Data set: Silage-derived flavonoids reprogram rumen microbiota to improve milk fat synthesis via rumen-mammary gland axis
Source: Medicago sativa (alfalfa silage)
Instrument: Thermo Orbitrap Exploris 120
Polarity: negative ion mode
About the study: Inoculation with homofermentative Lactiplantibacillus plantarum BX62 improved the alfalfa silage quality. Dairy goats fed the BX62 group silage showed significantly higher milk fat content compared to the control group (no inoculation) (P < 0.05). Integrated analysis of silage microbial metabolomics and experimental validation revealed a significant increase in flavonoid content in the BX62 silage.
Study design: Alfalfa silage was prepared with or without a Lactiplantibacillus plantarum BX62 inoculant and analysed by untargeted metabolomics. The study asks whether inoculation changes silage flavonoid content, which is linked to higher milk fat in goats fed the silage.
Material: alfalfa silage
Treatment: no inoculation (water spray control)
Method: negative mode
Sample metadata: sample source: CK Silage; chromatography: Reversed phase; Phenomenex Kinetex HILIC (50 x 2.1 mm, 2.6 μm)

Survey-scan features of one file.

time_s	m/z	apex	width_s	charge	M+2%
180	431.097	3.4e6	3	1	-
180	540.160	3.2e6	7	-	-
180	703.134	2.8e6	5	1	-
180	512.165	2.2e6	4	-	-
180	548.226	2.1e6	4	-	-
180	283.130	1.9e6	3	-	-
180	174.055	1.7e6	3	-	-
180	973.687	1.6e6	3	-	-
180	689.169	1.1e6	2	-	-
180	310.149	1.0e6	3	-	-
180	261.087	5.6e6	7	1	-
180	988.191	3.0e6	4	2	-
180	285.134	2.8e6	4	-	-
180	697.197	2.3e6	4	1	-
180	494.155	2.0e6	3	-	-
180	437.050	1.8e6	3	-	-
180	277.082	1.8e6	7	-	-
180	283.117	1.6e6	5	-	-
180	535.181	1.3e6	3	-	-
180	302.159	1.3e6	5	-	-
180	704.175	1.1e6	2	2	-
180	445.242	1.1e6	3	-	-
181	819.232	6.1e6	4	1	15
181	253.071	4.3e6	4	-	-
181	364.198	3.8e6	3	1	-
181	178.998	3.0e6	6	-	-
181	563.269	2.7e6	5	1	-
181	231.077	2.5e6	12	-	-
181	269.044	2.4e6	5	-	-
181	793.337	2.3e6	3	1	-
181	221.045	1.8e6	5	-	-
181	346.185	1.7e6	3	-	-
181	178.026	1.7e6	3	-	-
181	539.225	1.2e6	6	-	-
181	379.161	1.2e6	3	-	-
181	643.222	1.1e6	2	-	-
181	134.037	1.1e6	2	-	-
181	873.170	1.1e6	3	-	-
181	377.216	4.8e6	6	1	-
181	199.097	4.3e6	3	-	-
181	311.057	2.8e6	3	2	-
181	303.098	2.6e6	3	-	-
181	985.295	2.2e6	5	1	-
181	327.086	1.9e6	6	-	-
181	207.065	1.8e6	3	-	-
181	99.008	1.6e6	3	-	-
181	377.181	1.4e6	5	-	-
181	119.050	1.4e6	4	-	-
181	303.144	1.3e6	6	-	-
181	215.082	1.2e6	7	-	-
181	362.126	1.2e6	5	-	-
181	219.092	1.1e6	4	-	-
181	475.134	1.1e6	4	-	-
181	443.107	1.1e6	4	-	-
181	359.124	1.1e6	2	-	-
181	339.086	9.8e5	3	-	-
181	609.145	9.5e5	3	-	-
181	509.112	9.2e5	3	-	-
181	159.065	9.1e5	3	-	-
181	475.171	9.1e5	6	-	-
182	331.045	5.6e6	3	1	-
182	245.138	5.5e6	4	1	-
182	492.144	5.0e6	3	2	-
182	346.131	4.0e6	3	1	-
182	329.090	3.8e6	4	-	-
182	436.081	3.3e6	4	2	-
182	215.128	2.1e6	4	-	-
182	433.149	1.7e6	3	-	-
182	465.102	1.1e6	3	-	-
182	637.175	1.1e6	10	-	-
182	709.270	1.1e6	7	-	-
182	401.108	1.1e6	5	-	-
182	291.180	9.1e5	7	-	-
182	321.118	2.1e6	9	-	-
182	783.384	2.1e6	3	1	-
182	320.152	1.5e6	3	-	-
182	579.135	1.0e6	4	-	-
182	419.169	9.9e5	3	-	-
182	261.125	3.5e6	3	-	-
182	615.188	3.0e6	3	1	-
182	271.190	2.6e6	4	-	-
182	225.149	2.3e6	4	-	-
182	523.144	2.0e6	3	1	-
182	495.115	1.4e6	4	-	-
182	186.113	1.4e6	3	-	-
182	307.092	9.8e5	3	-	-
183	294.133	2.4e6	3	-	-
183	303.050	1.9e6	3	-	-
183	303.134	1.8e6	4	-	-
183	303.180	1.7e6	11	-	-
183	192.996	1.5e6	4	-	-
183	258.134	1.0e6	3	-	-
183	237.112	4.5e6	5	1	-
183	331.211	4.0e6	9	-	-
183	266.102	2.9e6	4	-	-
183	401.123	2.8e6	3	1	-
183	264.123	1.6e6	2	-	-
183	251.055	1.3e6	3	-	-
183	263.122	1.1e6	2	-	-
183	211.050	9.4e5	6	-	-
183	433.170	5.7e6	4	1	-
183	419.133	5.6e6	3	1	-
183	261.170	5.1e6	5	1	-
183	507.149	4.4e6	6	2	-
183	255.123	4.3e6	3	-	-
183	135.008	2.9e6	7	-	-
183	307.045	2.4e6	7	-	-
183	591.124	2.2e6	2	1	-
183	253.106	2.2e6	6	-	-
183	255.040	2.0e6	7	-	-
183	1015.305	1.8e6	8	1	-
183	693.277	1.8e6	3	1	-
183	844.163	1.7e6	5	-	-
183	311.076	1.5e6	3	-	-
183	494.106	1.5e6	3	2	-
183	391.175	1.1e6	2	-	-
183	520.194	9.1e5	9	-	-
184	87.692	2.6e6	4	-	-
184	273.039	2.5e6	3	-	-
184	373.139	4.0e6	3	1	-
184	394.107	2.3e6	4	-	-
184	343.093	1.3e6	3	-	-
184	603.076	1.2e6	2	-	-
184	541.170	1.1e6	3	-	-
184	491.117	9.9e5	2	-	-
184	682.169	9.5e5	2	-	-
184	109.029	5.5e6	7	-	-
184	257.055	4.1e6	8	2	-
184	759.211	3.9e6	6	1	-
184	843.159	3.3e6	5	-	-
184	751.295	2.8e6	4	1	-
184	407.077	2.6e6	4	2	-
184	467.158	2.5e6	4	-	-
184	479.100	2.4e6	3	2	-
184	524.202	2.4e6	3	1	-
184	403.138	2.2e6	7	1	-
184	463.087	1.5e6	3	-	-
184	217.144	1.4e6	3	-	-
184	185.117	1.2e6	4	-	-
184	303.088	1.1e6	4	-	-
184	431.133	1.0e6	3	-	-
185	320.116	5.1e6	4	-	-
185	359.078	4.9e6	4	1	-
185	509.091	3.4e6	6	2	-
185	378.176	2.9e6	4	-	-
185	383.079	2.7e6	4	2	-
185	767.165	2.5e6	3	1	-
185	338.160	2.2e6	3	-	-
185	195.102	2.0e6	3	-	-
185	805.215	1.5e6	5	-	-
185	591.262	1.3e6	3	-	-
185	271.165	1.2e6	3	-	-
185	519.112	1.1e6	5	-	-
185	464.206	1.1e6	3	-	-
185	615.205	1.0e6	3	-	-
185	401.159	1.0e6	3	-	-
185	283.154	7.1e6	4	1	-
185	177.055	4.5e6	3	-	-
185	317.196	3.8e6	15	1	-
185	195.138	2.5e6	4	-	-
185	815.162	1.9e6	3	-	-
185	241.143	1.7e6	8	-	-
185	297.170	1.7e6	3	-	-
185	591.200	1.7e6	4	-	-
185	393.082	1.2e6	3	-	-
185	651.191	1.2e6	5	-	-
185	237.076	1.1e6	5	-	-
185	341.102	9.8e5	10	-	-
185	645.252	9.4e5	5	-	-
185	679.220	7.5e6	4	1	10
185	411.131	5.0e6	4	1	-
185	891.363	4.0e6	4	1	15
185	267.086	2.6e6	4	-	-
185	301.070	2.5e6	4	-	-
185	329.113	2.3e6	3	-	-
185	447.185	2.2e6	3	-	-
185	179.107	2.1e6	2	-	-
185	887.688	1.8e6	3	-	-
185	631.237	1.7e6	5	-	-
185	329.171	1.2e6	4	-	-
185	288.180	9.9e5	2	-	-
186	813.149	5.2e6	4	1	-
186	393.048	3.3e6	4	-	-
186	459.128	3.1e6	8	-	-
186	333.191	2.3e6	9	-	-
186	872.181	1.6e6	3	2	-
186	344.170	1.4e6	8	-	-
186	960.197	3.4e6	3	2	-
186	244.118	2.7e6	4	-	-
186	271.060	1.5e6	3	-	-
186	531.170	1.2e6	6	-	-
186	503.248	1.1e6	7	-	-
187	553.206	4.1e6	4	1	-
187	663.265	4.1e6	3	1	-
187	273.133	3.1e6	3	-	-
187	301.176	2.4e6	3	-	-
187	147.045	1.5e6	3	-	-
187	557.235	1.2e6	3	-	-
187	369.132	1.1e6	1	-	-
187	479.081	6.1e6	5	2	-
